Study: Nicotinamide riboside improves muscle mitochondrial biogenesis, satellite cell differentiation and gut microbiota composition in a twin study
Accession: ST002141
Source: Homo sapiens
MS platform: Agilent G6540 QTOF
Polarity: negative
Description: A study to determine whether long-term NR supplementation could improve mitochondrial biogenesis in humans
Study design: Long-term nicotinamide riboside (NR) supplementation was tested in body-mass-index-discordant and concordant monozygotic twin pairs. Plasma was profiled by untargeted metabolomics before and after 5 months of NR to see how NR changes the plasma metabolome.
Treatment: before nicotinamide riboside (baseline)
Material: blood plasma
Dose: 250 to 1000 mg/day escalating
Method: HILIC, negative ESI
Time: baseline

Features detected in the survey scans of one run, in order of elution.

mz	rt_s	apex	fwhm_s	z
552.994	464	1.3e3	26	-
284.995	464	1.2e3	13	-
338.994	464	1.5e3	13	-
280.986	464	1.3e3	41	-
404.998	464	1.3e3	13	-
312.991	464	1.2e3	37	-
686.995	464	1.1e3	9	-
330.983	464	1.1e3	5	-
636.995	464	1.1e3	8	-
830.998	464	1.1e3	21	-
370.997	465	1.6e3	17	-
763.002	465	1.2e3	42	-
430.994	465	1.1e3	14	-
642.996	465	1.1e3	28	-
318.986	465	1.8e3	15	-
488.993	465	1.5e3	28	-
508.993	465	1.4e3	33	-
330.999	465	1.3e3	5	-
629.003	465	1.2e3	21	-
494.990	465	1.2e3	10	-
364.989	465	1.1e3	5	-
400.994	466	1.7e3	21	-
566.997	466	1.3e3	23	-
518.999	466	1.2e3	10	-
705.004	466	1.2e3	4	-
458.990	467	1.8e3	61	-
274.989	467	1.4e3	4	-
722.999	467	1.1e3	59	-
823.008	467	1.1e3	15	-
386.991	467	1.5e3	60	-
540.993	467	1.4e3	39	-
484.997	467	1.3e3	10	-
332.997	467	1.3e3	60	-
480.994	467	1.2e3	20	-
568.993	467	1.2e3	9	-
478.995	467	1.2e3	11	-
800.999	467	1.2e3	13	-
430.996	468	1.7e3	14	-
537.000	468	1.5e3	16	-
341.002	468	1.5e3	4	-
578.996	468	1.2e3	53	-
402.993	468	1.1e3	4	-
674.998	468	1.1e3	37	-
340.996	469	1.6e3	18	-
548.996	469	1.5e3	34	-
296.997	469	1.4e3	25	-
679.003	469	1.2e3	11	-
865.005	469	1.1e3	37	-
286.987	469	1.0e3	6	-
302.990	469	1.5e3	15	-
576.993	469	1.1e3	13	-
494.999	469	1.1e3	4	-
368.989	470	1.7e3	13	-
500.994	470	1.5e3	7	-
516.996	470	1.3e3	24	-
396.997	470	1.3e3	6	-
484.987	470	1.2e3	7	-
654.997	470	1.7e3	30	-
646.997	470	1.3e3	53	-
278.990	470	1.2e3	12	-
428.990	470	1.2e3	15	-
671.004	470	1.1e3	4	-
582.992	471	1.5e3	8	-
422.996	471	1.5e3	20	-
497.001	471	1.3e3	18	-
362.993	471	1.2e3	39	-
640.999	471	1.1e3	39	-
617.000	471	1.1e3	4	-
322.994	472	1.5e3	54	-
384.993	472	1.5e3	24	-
354.990	472	1.3e3	5	-
414.999	472	1.3e3	12	-
226.995	472	1.3e3	9	-
728.997	472	1.2e3	20	-
526.993	472	1.2e3	15	-
180.989	472	1.1e3	35	-
713.001	472	1.1e3	20	-
494.993	472	1.1e3	8	-
334.993	473	1.5e3	23	-
320.997	473	1.4e3	23	-
498.997	473	1.3e3	37	-
410.992	473	1.2e3	45	-
713.006	473	1.2e3	5	-
698.999	473	1.2e3	13	-
678.998	473	1.2e3	50	-
845.008	473	1.1e3	6	-
391.000	473	1.6e3	2	-
782.998	473	1.2e3	15	-
620.996	473	1.2e3	24	-
711.001	473	1.2e3	18	-
691.000	473	1.2e3	15	-
701.000	473	1.1e3	24	-
692.998	473	1.1e3	80	-
510.991	473	1.1e3	14	-
278.993	474	1.6e3	6	-
414.992	474	1.4e3	6	-
366.996	474	1.4e3	9	-
779.001	474	1.3e3	14	-
286.993	474	1.2e3	18	-
919.004	474	1.0e3	39	-
294.986	475	1.7e3	14	-
450.988	475	1.7e3	6	-
566.996	475	1.3e3	20	-
514.992	475	1.3e3	10	-
560.996	475	1.3e3	49	-
615.000	475	1.2e3	21	-
316.993	475	1.1e3	9	-
730.998	475	1.1e3	20	-
319.000	475	1.1e3	7	-
420.994	475	1.5e3	17	-
346.815	475	1.5e3	3	-
516.995	475	1.4e3	29	-
506.993	475	1.4e3	32	-
412.993	475	1.3e3	31	-
486.990	475	1.2e3	4	-
724.995	475	1.1e3	9	-
466.765	475	1.1e3	4	-
318.983	476	1.5e3	9	-
446.990	476	1.4e3	38	-
444.992	476	1.3e3	19	-
370.994	476	1.3e3	24	-
616.997	476	1.3e3	28	-
658.998	476	1.3e3	45	-
484.994	476	1.2e3	25	-
702.999	476	1.2e3	12	-
734.998	476	1.2e3	29	-
360.994	476	1.2e3	27	-
568.992	476	1.1e3	5	-
492.990	476	1.1e3	8	-
789.001	476	1.1e3	43	-
739.000	476	1.0e3	42	-
258.997	476	1.4e3	31	-
192.990	476	1.3e3	8	-
719.001	476	1.1e3	20	-
558.994	476	1.1e3	52	-
689.001	476	1.1e3	29	-
809.000	476	1.0e3	28	-
292.988	477	1.6e3	18	-
486.996	477	1.4e3	48	-
546.993	477	1.2e3	19	-
837.001	477	1.1e3	56	-
698.992	477	1.1e3	5	-
811.000	477	1.0e3	49	-
434.993	478	1.6e3	19	-
579.000	478	1.4e3	4	-
404.993	478	1.4e3	4	-
582.995	478	1.4e3	29	-
426.991	478	1.4e3	26	-
466.995	478	1.4e3	62	-
388.993	478	1.3e3	13	-
833.002	478	1.3e3	37	-
362.989	478	1.2e3	12	-
538.994	478	1.2e3	16	-
278.989	478	1.2e3	3	-
662.999	478	1.2e3	37	-
496.991	478	1.2e3	7	-
819.001	478	1.1e3	53	-
748.999	478	1.1e3	38	-
280.989	478	1.1e3	7	-
490.993	478	1.6e3	23	-
438.994	478	1.5e3	62	-
259.000	478	1.5e3	4	-
336.991	478	1.4e3	18	-
608.996	478	1.2e3	67	-
755.002	478	1.1e3	35	-
805.000	478	1.1e3	42	-
687.000	478	1.1e3	15	-
368.992	479	1.8e3	7	-
482.993	479	1.7e3	48	-
346.994	479	1.6e3	39	-
580.997	479	1.4e3	116	-
456.991	479	1.4e3	22	-
440.993	479	1.3e3	13	-
732.999	479	1.3e3	68	-
478.993	479	1.3e3	46	-
354.995	479	1.2e3	7	-
296.991	479	1.2e3	4	-
512.996	479	1.2e3	65	-
534.989	479	1.1e3	7	-
190.995	479	1.1e3	21	-
212.995	479	1.1e3	13	-
338.992	480	1.6e3	13	-
400.991	480	1.5e3	19	-
614.996	480	1.5e3	29	-
348.993	480	1.4e3	20	-
624.999	480	1.2e3	10	-
584.996	480	1.2e3	32	-
594.994	480	1.2e3	38	-
544.994	480	1.1e3	45	-
794.994	480	1.1e3	45	-
638.997	480	1.1e3	29	-
302.989	480	1.5e3	8	-
502.993	480	1.4e3	20	-
474.994	480	1.4e3	26	-
661.001	480	1.2e3	12	-
735.001	480	1.1e3	13	-
718.996	480	1.1e3	10	-
488.994	481	1.4e3	11	-
256.986	481	1.3e3	9	-
783.004	481	1.2e3	10	-
344.986	481	1.2e3	9	-
610.999	481	1.1e3	22	-
775.004	481	1.1e3	18	-
306.998	481	1.4e3	24	-
648.995	481	1.3e3	44	-
476.995	481	1.3e3	17	-
751.001	481	1.2e3	94	-
684.995	481	1.1e3	17	-
288.995	481	1.1e3	13	-
671.006	481	1.1e3	4	-
752.999	481	1.1e3	31	-
470.993	482	1.6e3	92	-
382.996	482	1.5e3	12	-
416.994	482	1.4e3	10	-
500.994	482	1.4e3	61	-
534.996	482	1.4e3	57	-
436.994	482	1.3e3	17	-
628.999	482	1.2e3	19	-
652.998	482	1.1e3	36	-
793.005	482	1.1e3	6	-
510.999	483	1.3e3	31	-
664.998	483	1.2e3	45	-
519.001	483	1.2e3	6	-
787.003	483	1.2e3	10	-
588.995	483	1.1e3	17	-
404.999	483	1.1e3	10	-
290.991	483	1.1e3	15	-
334.988	483	1.4e3	9	-
637.001	483	1.3e3	18	-
463.001	483	1.2e3	6	-
398.995	483	1.1e3	32	-
354.985	483	1.1e3	6	-
410.988	483	1.1e3	22	-
700.997	483	1.1e3	9	-
372.996	484	1.4e3	27	-
562.992	484	1.4e3	14	-
568.997	484	1.2e3	56	-
418.988	484	1.2e3	10	-
182.989	484	1.2e3	9	-
546.991	484	1.1e3	6	-
94.995	484	1.1e3	26	-
497.000	484	1.0e3	9	-
504.998	484	1.4e3	7	-
280.986	484	1.3e3	12	-
769.004	484	1.1e3	10	-
278.988	484	1.1e3	3	-
765.000	485	1.1e3	27	-
434.872	486	1.5e3	7	-
318.984	486	1.4e3	9	-
460.994	486	1.1e3	13	-
368.986	487	1.5e3	15	-
316.990	487	1.3e3	13	-
296.997	487	1.2e3	9	-
458.990	488	1.5e3	45	-
372.901	488	1.1e3	10	-
406.992	488	1.5e3	96	-
669.001	488	1.2e3	53	-
388.993	489	1.5e3	47	-
699.000	489	1.2e3	12	-
552.991	489	1.2e3	11	-
747.004	489	1.1e3	26	-
632.999	489	1.1e3	14	-
426.987	489	1.3e3	12	-
645.002	489	1.1e3	4	-
710.997	489	1.1e3	11	-
402.993	490	1.3e3	30	-
354.989	490	1.3e3	15	-
400.996	490	1.2e3	6	-
298.995	491	1.2e3	14	-
538.996	491	1.1e3	7	-
456.997	492	1.4e3	10	-
346.995	492	1.2e3	12	-
562.996	492	1.2e3	56	-
683.000	492	1.2e3	30	-
476.990	492	1.1e3	15	-
735.001	493	1.2e3	4	-
712.998	493	1.1e3	14	-
320.995	493	1.1e3	13	-
594.997	493	1.1e3	18	-
490.992	494	1.4e3	26	-
612.997	494	1.2e3	40	-
643.000	494	1.2e3	36	-
574.994	494	1.1e3	20	-
470.994	494	1.4e3	17	-
354.995	494	1.4e3	4	-
444.992	494	1.4e3	9	-
418.988	494	1.2e3	6	-
606.995	494	1.1e3	13	-
340.999	495	1.5e3	16	-
168.990	495	1.5e3	8	-
686.998	495	1.1e3	20	-
659.003	495	1.0e3	7	-
350.990	495	1.6e3	8	-
338.993	495	1.6e3	23	-
506.994	495	1.4e3	12	-
549.000	495	1.3e3	15	-
550.994	495	1.1e3	8	-
378.998	496	1.4e3	12	-
384.990	496	1.3e3	17	-
164.836	496	1.2e3	44	-
677.001	496	1.1e3	13	-
508.997	496	1.1e3	9	-
192.990	496	1.1e3	72	-
666.999	497	1.4e3	21	-
428.989	497	1.1e3	14	-
432.993	497	1.4e3	9	-
316.989	497	1.4e3	23	-
496.996	497	1.3e3	56	-
362.992	497	1.3e3	17	-
222.999	497	1.1e3	9	-
240.990	498	1.1e3	37	-
715.001	498	1.1e3	22	-
344.984	499	1.3e3	11	-
696.996	499	1.3e3	28	-
450.993	499	1.3e3	14	-
518.990	499	1.2e3	17	-
654.999	499	1.0e3	23	-
504.996	499	1.6e3	56	-
370.995	499	1.5e3	56	-
386.990	499	1.5e3	12	-
542.995	499	1.2e3	77	-
320.994	499	1.1e3	25	-
623.000	499	1.1e3	10	-
684.997	500	1.2e3	28	-
474.990	500	1.1e3	8	-
418.994	500	1.4e3	4	-
416.996	500	1.4e3	11	-
578.999	500	1.2e3	20	-
298.993	501	1.3e3	32	-
495.002	501	1.1e3	6	-
432.996	502	1.6e3	13	-
604.997	502	1.5e3	93	-
280.986	502	1.2e3	13	-
498.996	502	1.2e3	13	-
538.994	502	1.2e3	7	-
715.000	502	1.1e3	48	-
296.997	502	1.3e3	31	-
454.996	503	1.4e3	40	-
348.994	503	1.4e3	26	-
566.994	503	1.2e3	7	-
607.002	503	1.2e3	4	-
236.980	503	1.1e3	40	-
548.998	503	1.3e3	11	-
516.994	503	1.2e3	14	-
366.994	503	1.1e3	10	-
342.987	504	1.3e3	15	-
701.001	504	1.2e3	20	-
420.994	504	1.2e3	16	-
380.996	504	1.2e3	18	-
546.999	504	1.0e3	15	-
226.994	505	1.8e3	30	-
414.999	505	1.4e3	8	-
718.998	505	1.3e3	31	-
346.992	505	1.2e3	15	-
392.990	505	1.1e3	13	-
514.994	505	1.1e3	7	-
442.993	505	1.1e3	15	-
551.003	505	1.6e3	4	-
456.991	505	1.5e3	20	-
400.992	505	1.5e3	31	-
588.997	505	1.2e3	16	-
364.991	506	1.3e3	39	-
502.995	506	1.2e3	28	-
424.992	506	1.2e3	12	-
560.992	506	1.1e3	6	-
582.991	506	1.1e3	6	-
394.994	506	1.4e3	4	-
386.994	506	1.4e3	3	-
449.000	506	1.2e3	5	-
460.992	506	1.2e3	10	-
763.001	506	1.1e3	51	-
658.997	506	1.1e3	19	-
426.987	506	1.1e3	6	-
344.985	507	1.4e3	4	-
230.988	507	1.3e3	49	-
596.996	507	1.2e3	59	-
272.999	507	1.2e3	4	-
416.991	508	1.3e3	6	-
390.998	508	1.8e3	29	-
566.998	508	1.3e3	20	-
632.995	508	1.3e3	29	-
444.990	508	1.2e3	5	-
468.997	508	1.1e3	9	-
550.989	509	1.5e3	5	-
372.990	509	1.5e3	7	-
488.993	509	1.3e3	40	-
259.000	509	1.3e3	24	-
386.992	509	1.3e3	10	-
392.985	509	1.2e3	4	-
612.999	509	1.1e3	29	-
380.991	509	1.1e3	4	-
410.991	509	1.1e3	11	-
526.995	509	1.1e3	19	-
244.989	510	1.7e3	16	-
414.993	510	1.2e3	24	-
707.002	510	1.1e3	20	-
290.990	510	1.1e3	7	-
428.994	510	1.1e3	25	-
286.990	510	1.1e3	3	-
450.994	510	1.4e3	14	-
